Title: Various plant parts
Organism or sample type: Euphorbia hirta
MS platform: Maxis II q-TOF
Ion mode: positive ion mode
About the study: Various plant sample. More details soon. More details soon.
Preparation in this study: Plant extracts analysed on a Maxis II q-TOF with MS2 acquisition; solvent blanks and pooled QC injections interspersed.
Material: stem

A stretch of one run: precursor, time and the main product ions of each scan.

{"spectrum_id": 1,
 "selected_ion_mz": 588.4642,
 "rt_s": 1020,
 "mz": [145.0276, 147.0440, 165.0538, 177.0538, 178.0578, 377.3743, 378.3841],
 "intensity": [5, 4, 2, 100, 10, 14, 4]}

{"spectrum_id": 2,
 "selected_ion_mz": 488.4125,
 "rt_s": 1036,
 "mz": [97.1007, 107.0493, 147.0437, 148.0472, 165.0544, 166.0571, 349.3467, 409.3805, 410.3867, 471.3822, 472.3869, 473.3876],
 "intensity": [3, 2, 49, 4, 100, 13, 4, 4, 2, 37, 14, 2]}

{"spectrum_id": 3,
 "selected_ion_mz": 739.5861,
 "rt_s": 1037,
 "mz": [177.1629, 191.1783, 251.0911, 269.1017, 277.2151, 290.1380, 295.2249, 306.1341, 308.1488, 309.1516, 311.1127, 318.3001, 324.1418, 326.1582, 327.1627, 381.2251, 409.3820, 410.3839, 420.2740, 423.2372, 436.2675, 438.2847, 439.2857, 493.3487, 550.4094, 551.4108, 553.3710, 662.5323],
 "intensity": [3, 4, 42, 27, 6, 4, 10, 6, 100, 18, 17, 3, 6, 34, 5, 7, 18, 6, 5, 6, 3, 34, 9, 3, 16, 7, 10, 5]}

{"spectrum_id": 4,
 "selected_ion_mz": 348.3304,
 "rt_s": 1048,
 "mz": [83.0865, 85.1045, 97.1032, 99.1212, 115.1191, 117.0661, 125.1239, 137.1326, 143.0884, 151.0945, 161.0797, 161.1252, 203.1793, 239.2362, 240.2388, 240.2454, 248.1507, 257.2431, 309.0385, 313.2748, 314.2216, 314.2743, 330.1742, 330.3235, 331.2834, 332.2107, 332.3003, 333.3098],
 "intensity": [5, 4, 8, 4, 3, 3, 3, 8, 4, 3, 3, 3, 4, 53, 7, 10, 3, 7, 3, 100, 3, 10, 3, 10, 14, 4, 8, 5]}

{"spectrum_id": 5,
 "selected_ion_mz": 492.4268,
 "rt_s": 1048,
 "mz": [133.1003, 151.1113, 169.1219, 171.0142, 177.0529, 195.0653, 223.1190, 457.3905, 458.3936, 474.4138, 475.3996, 476.4008, 477.4021, 477.4660, 492.4270],
 "intensity": [2, 6, 4, 4, 9, 11, 4, 5, 2, 3, 100, 35, 13, 4, 2]}

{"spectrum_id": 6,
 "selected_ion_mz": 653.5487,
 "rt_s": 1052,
 "mz": [113.1323, 190.1213, 191.1786, 192.1388, 225.0744, 236.1277, 262.1070, 264.1230, 265.1258, 266.1259, 280.1169, 282.1335, 283.1364, 394.2581, 395.2590, 409.3811, 506.3867],
 "intensity": [2, 3, 2, 9, 5, 3, 3, 100, 18, 2, 3, 74, 11, 14, 4, 3, 3]}

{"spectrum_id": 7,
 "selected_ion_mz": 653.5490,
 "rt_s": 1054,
 "mz": [113.1327, 190.1233, 191.1777, 192.1380, 225.0753, 236.1288, 243.0849, 262.1075, 264.1230, 265.1263, 280.1167, 282.1333, 283.1357, 337.2001, 394.2574, 395.2582, 409.3820, 425.3796, 506.3842],
 "intensity": [2, 3, 3, 8, 10, 3, 3, 2, 100, 14, 3, 68, 11, 3, 15, 4, 7, 3, 3]}

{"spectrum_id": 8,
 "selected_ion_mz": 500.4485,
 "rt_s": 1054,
 "mz": [83.0873, 88.0755, 89.0795, 95.0884, 97.0996, 107.0481, 119.0858, 121.1000, 125.1355, 137.0602, 139.1111, 149.0949, 163.0385, 167.1063, 177.0540, 177.0932, 178.0587, 195.0652, 196.0644, 249.2246, 445.4433, 447.4528, 463.4542, 464.4545, 481.4616, 482.4630, 498.3858, 500.4511],
 "intensity": [3, 100, 8, 5, 5, 2, 2, 3, 2, 5, 2, 7, 2, 19, 71, 3, 3, 85, 7, 2, 2, 2, 4, 5, 10, 6, 4, 4]}

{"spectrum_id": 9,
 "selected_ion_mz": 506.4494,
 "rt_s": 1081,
 "mz": [81.0349, 95.0867, 123.0801, 124.0823, 141.0910, 149.0945, 163.0385, 323.3244, 349.3462, 471.4101, 472.4212, 473.4445, 475.4012, 489.4160, 490.4175, 490.4880, 491.4130, 492.4175],
 "intensity": [3, 3, 52, 3, 6, 5, 3, 3, 10, 6, 2, 4, 4, 100, 41, 2, 11, 2]}

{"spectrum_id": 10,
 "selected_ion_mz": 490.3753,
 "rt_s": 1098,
 "mz": [107.0480, 147.0430, 148.0494, 149.0946, 165.0538, 166.0572, 217.1192, 218.1214, 235.1278, 295.2379, 296.2385, 351.3616, 352.3641, 445.3802, 473.3965, 474.4055, 475.4001, 476.4018, 490.3716],
 "intensity": [3, 28, 2, 18, 100, 8, 90, 15, 5, 15, 2, 8, 3, 6, 33, 12, 13, 3, 94]}

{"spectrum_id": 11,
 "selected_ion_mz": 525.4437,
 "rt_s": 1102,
 "mz": [91.0531, 97.1003, 107.0517, 119.0813, 133.0826, 134.0820, 135.1178, 136.1478, 153.1243, 157.0830, 161.1343, 173.1559, 174.1146, 175.1126, 175.1526, 177.1113, 203.1767, 217.1903, 221.1364, 271.2391, 323.3406, 464.5108, 476.0728, 507.5188, 509.3868, 522.5639, 523.5649, 525.4363],
 "intensity": [3, 11, 3, 3, 8, 3, 4, 4, 3, 3, 4, 3, 4, 5, 8, 4, 3, 8, 3, 8, 5, 3, 3, 5, 5, 26, 100, 14]}

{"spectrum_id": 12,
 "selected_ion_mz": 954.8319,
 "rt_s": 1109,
 "mz": [109.1005, 137.1321, 163.1481, 191.1791, 205.1945, 217.1942, 219.2106, 220.2133, 259.2413, 409.3835, 410.3856, 411.3887, 469.4039, 470.4061, 486.4302, 487.4331],
 "intensity": [2, 3, 2, 13, 4, 2, 13, 2, 3, 100, 25, 3, 30, 10, 13, 5]}

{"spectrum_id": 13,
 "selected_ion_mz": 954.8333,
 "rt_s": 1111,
 "mz": [137.1326, 191.1791, 205.1944, 219.2104, 259.2413, 409.3841, 410.3857, 411.3884, 469.4043, 470.4069, 486.4303, 487.4329],
 "intensity": [3, 11, 3, 11, 3, 100, 21, 3, 31, 9, 13, 4]}

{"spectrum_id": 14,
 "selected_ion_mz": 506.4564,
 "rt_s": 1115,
 "mz": [107.0484, 149.0952, 150.0989, 177.0541, 178.0581, 195.0641, 196.0672, 295.2988, 323.3296, 324.3329, 325.3361, 489.4139, 490.4164, 491.4252, 504.4079],
 "intensity": [16, 76, 6, 14, 7, 14, 8, 5, 100, 29, 3, 24, 9, 4, 5]}

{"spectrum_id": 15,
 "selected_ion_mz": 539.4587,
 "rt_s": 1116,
 "mz": [123.1166, 239.2381, 240.2292, 271.2789, 281.2933, 282.2794, 282.3259, 283.2784, 299.3036, 300.3073, 301.3102, 433.2918, 537.5350, 537.6218],
 "intensity": [2, 2, 3, 4, 46, 59, 2, 12, 82, 23, 3, 6, 100, 2]}

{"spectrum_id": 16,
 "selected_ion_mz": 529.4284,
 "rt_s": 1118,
 "mz": [137.0590, 145.0277, 149.0947, 177.0541, 178.0575, 179.0656, 195.0649, 196.0678, 349.3464, 409.3784, 529.4234],
 "intensity": [5, 5, 4, 98, 11, 3, 100, 13, 6, 2, 20]}

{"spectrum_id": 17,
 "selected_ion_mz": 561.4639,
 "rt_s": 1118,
 "mz": [88.0731, 93.0671, 107.0492, 107.0861, 109.1014, 121.1034, 137.1340, 145.0293, 149.0584, 149.0983, 163.0373, 177.0535, 177.1276, 178.0625, 179.1420, 193.1198, 195.0642, 195.1364, 196.0677, 271.2398, 277.1786, 503.4120, 504.4196, 529.4287, 547.4357, 559.5172],
 "intensity": [7, 3, 3, 4, 4, 3, 3, 5, 4, 3, 4, 55, 11, 2, 2, 3, 100, 4, 6, 3, 2, 33, 8, 3, 12, 8]}

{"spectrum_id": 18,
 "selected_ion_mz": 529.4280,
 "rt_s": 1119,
 "mz": [137.0590, 145.0275, 177.0546, 178.0578, 179.0676, 195.0653, 196.0684, 349.3456, 529.4240],
 "intensity": [5, 5, 96, 12, 3, 100, 13, 3, 22]}

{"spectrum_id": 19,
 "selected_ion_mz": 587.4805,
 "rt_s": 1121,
 "mz": [88.0745, 97.1006, 111.1161, 123.1172, 133.0612, 137.0551, 145.0286, 145.0476, 147.1148, 173.1356, 175.1091, 177.0542, 178.0544, 179.0641, 195.0656, 196.0687, 271.2447, 313.2763, 405.3683, 487.4073, 494.5554, 529.4267, 530.4230],
 "intensity": [4, 3, 3, 3, 3, 4, 6, 3, 2, 2, 3, 84, 5, 4, 100, 10, 5, 4, 2, 2, 9, 30, 4]}

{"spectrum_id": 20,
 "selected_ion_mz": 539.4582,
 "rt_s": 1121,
 "mz": [88.0739, 109.0975, 121.0995, 152.1176, 169.1223, 175.0112, 213.1424, 281.2939, 282.2790, 283.2801, 299.3057, 300.3101, 433.2915, 434.3021, 503.4688, 519.5351, 521.5277, 537.4232, 537.5343],
 "intensity": [3, 5, 2, 3, 2, 2, 2, 48, 49, 15, 72, 15, 8, 2, 2, 2, 4, 4, 100]}

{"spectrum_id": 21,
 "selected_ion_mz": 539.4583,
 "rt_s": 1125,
 "mz": [88.0741, 95.0810, 102.0947, 123.1117, 133.0823, 153.0895, 196.1382, 231.2148, 281.2923, 282.2810, 283.2848, 284.2845, 299.3057, 299.3556, 300.3080, 350.3430, 352.3719, 433.2942, 434.3021, 519.5209, 537.5330],
 "intensity": [6, 3, 2, 3, 3, 3, 2, 2, 48, 62, 11, 4, 82, 4, 23, 2, 3, 10, 5, 2, 100]}

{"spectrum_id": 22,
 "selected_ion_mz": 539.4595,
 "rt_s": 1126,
 "mz": [83.0888, 88.0749, 95.0858, 109.0980, 112.1235, 123.1116, 138.1359, 155.1405, 163.1479, 169.1236, 175.0147, 177.1245, 195.1365, 196.1362, 197.1203, 281.2938, 282.2789, 283.2840, 299.3028, 300.3093, 351.3681, 352.3568, 433.2940, 434.3060, 501.4779, 502.4612, 521.5500, 537.5326],
 "intensity": [5, 7, 3, 4, 2, 3, 2, 4, 3, 5, 5, 6, 3, 4, 2, 55, 62, 14, 81, 18, 5, 11, 3, 4, 3, 2, 2, 100]}

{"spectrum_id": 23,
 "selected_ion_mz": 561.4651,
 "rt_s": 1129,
 "mz": [85.1012, 95.0847, 109.0983, 123.1175, 135.1173, 137.1316, 149.1349, 177.0528, 177.1296, 177.1595, 178.0609, 178.1242, 189.1643, 195.0646, 195.1349, 196.0653, 201.1660, 215.1783, 271.2430, 272.2487, 329.3112, 347.3300, 348.3346, 349.3381, 503.4087, 504.4114, 547.4361, 547.4720],
 "intensity": [3, 3, 4, 3, 3, 2, 4, 74, 4, 3, 7, 4, 4, 100, 3, 6, 4, 4, 10, 4, 2, 87, 26, 6, 40, 8, 4, 2]}

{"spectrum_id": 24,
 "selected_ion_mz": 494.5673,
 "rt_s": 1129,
 "mz": [107.0484, 111.1177, 149.0933, 150.0965, 153.0034, 167.1081, 168.1104, 169.1175, 171.0094, 171.0334, 223.1156, 224.1168, 228.2357, 239.1257, 256.2573, 309.3120, 323.3236, 323.3575, 391.2997, 457.3833, 458.3838, 475.2973, 475.3976, 476.4000, 477.3940, 478.3999, 492.4260, 494.5638],
 "intensity": [1, 1, 2, 2, 1, 1, 1, 1, 1, 1, 1, 1, 1, 1, 1, 1, 1, 1, 1, 1, 1, 1, 21, 11, 4, 2, 1, 100]}

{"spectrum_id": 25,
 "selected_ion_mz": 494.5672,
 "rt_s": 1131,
 "mz": [123.1162, 149.0960, 151.1562, 153.1280, 168.1091, 171.0117, 172.0181, 221.1035, 223.1170, 239.1096, 309.3114, 323.3295, 351.3596, 352.3743, 391.2927, 457.3903, 458.4026, 475.3976, 475.4730, 476.3988, 476.4651, 477.2885, 477.4008, 477.4614, 478.3954, 478.5080, 479.4083, 494.5636],
 "intensity": [1, 1, 1, 1, 1, 2, 1, 1, 1, 1, 1, 3, 1, 1, 1, 2, 1, 28, 1, 13, 1, 1, 5, 1, 2, 1, 1, 100]}

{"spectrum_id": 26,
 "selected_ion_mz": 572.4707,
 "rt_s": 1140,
 "mz": [137.0596, 145.0276, 165.0558, 177.0544, 178.0585, 179.0703, 195.0650, 196.0704, 227.2032, 383.3209, 431.3800, 527.4478, 528.4504, 555.4442, 556.4460],
 "intensity": [10, 7, 2, 100, 10, 5, 60, 5, 3, 4, 3, 9, 3, 11, 4]}

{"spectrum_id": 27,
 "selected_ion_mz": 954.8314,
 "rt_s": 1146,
 "mz": [109.1009, 177.1632, 191.1791, 203.1783, 205.1948, 217.1941, 219.2101, 220.2131, 231.2094, 259.2424, 409.3829, 410.3855, 411.3881, 469.4040, 470.4067, 471.4093, 486.4298, 487.4336],
 "intensity": [2, 7, 14, 3, 5, 3, 15, 2, 2, 2, 100, 29, 4, 58, 20, 3, 19, 6]}

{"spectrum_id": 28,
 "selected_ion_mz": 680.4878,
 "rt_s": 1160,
 "mz": [495.2661, 551.3295, 552.3315, 607.3939, 608.3956, 609.3980, 663.4587, 664.4602, 665.4611],
 "intensity": [2, 9, 3, 54, 16, 3, 100, 70, 11]}

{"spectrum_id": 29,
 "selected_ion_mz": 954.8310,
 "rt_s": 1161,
 "mz": [177.1637, 191.1779, 219.2112, 231.2107, 409.3828, 410.3864, 411.3899, 469.4025, 470.4079, 486.4306, 487.4325],
 "intensity": [3, 3, 3, 3, 100, 33, 4, 10, 3, 22, 7]}

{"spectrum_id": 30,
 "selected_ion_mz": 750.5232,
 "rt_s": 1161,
 "mz": [88.0757, 89.0772, 409.3801, 437.4167, 607.3908, 663.4531, 664.4560, 750.5244],
 "intensity": [100, 3, 4, 5, 4, 30, 10, 33]}

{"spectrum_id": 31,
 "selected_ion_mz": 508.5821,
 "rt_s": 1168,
 "mz": [97.1039, 153.1264, 171.1344, 237.1391, 239.1228, 323.3295, 324.3333, 351.3622, 352.3639, 452.4769, 471.4025, 475.4130, 476.3955, 489.4146, 489.4875, 490.4165, 491.4164, 492.4178, 493.4598, 508.5825],
 "intensity": [1, 1, 1, 2, 1, 28, 3, 12, 2, 2, 3, 1, 1, 49, 2, 30, 13, 6, 1, 100]}

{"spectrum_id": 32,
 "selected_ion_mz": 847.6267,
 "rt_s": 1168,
 "mz": [95.0859, 109.1008, 123.1176, 135.1189, 137.1334, 149.1320, 163.1473, 165.0898, 167.0706, 168.0720, 177.1628, 203.1789, 205.1223, 205.1947, 207.1028, 221.1180, 233.1185, 247.1326, 259.2426, 275.1642, 289.1799, 301.1832, 343.2271, 423.3265, 425.3057, 426.3091, 427.3096, 847.6324],
 "intensity": [4, 5, 4, 4, 5, 7, 4, 5, 31, 2, 3, 4, 4, 6, 7, 3, 8, 4, 4, 6, 4, 4, 7, 8, 100, 31, 3, 11]}

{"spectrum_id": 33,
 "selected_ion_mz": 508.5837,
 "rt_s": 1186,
 "mz": [167.1059, 185.1167, 323.3279, 471.3982, 472.4072, 475.4043, 489.4127, 490.4162, 491.4156, 492.4152, 493.4589, 508.5798],
 "intensity": [2, 2, 1, 1, 1, 1, 13, 6, 2, 1, 2, 100]}

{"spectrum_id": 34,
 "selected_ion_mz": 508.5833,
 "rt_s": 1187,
 "mz": [167.1075, 185.1161, 323.3304, 471.3988, 489.4145, 490.4158, 491.4178, 493.4843, 508.5803],
 "intensity": [1, 1, 1, 1, 13, 8, 4, 1, 100]}

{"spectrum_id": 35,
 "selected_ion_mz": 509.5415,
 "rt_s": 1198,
 "mz": [109.1000, 151.1114, 169.1226, 239.2388, 323.3295, 451.4852, 452.4876, 477.4700, 477.4930, 490.4161, 491.4186, 492.4251, 493.4967, 493.5849, 494.4989, 495.4721],
 "intensity": [3, 3, 4, 2, 16, 16, 3, 2, 2, 21, 11, 3, 100, 2, 36, 8]}
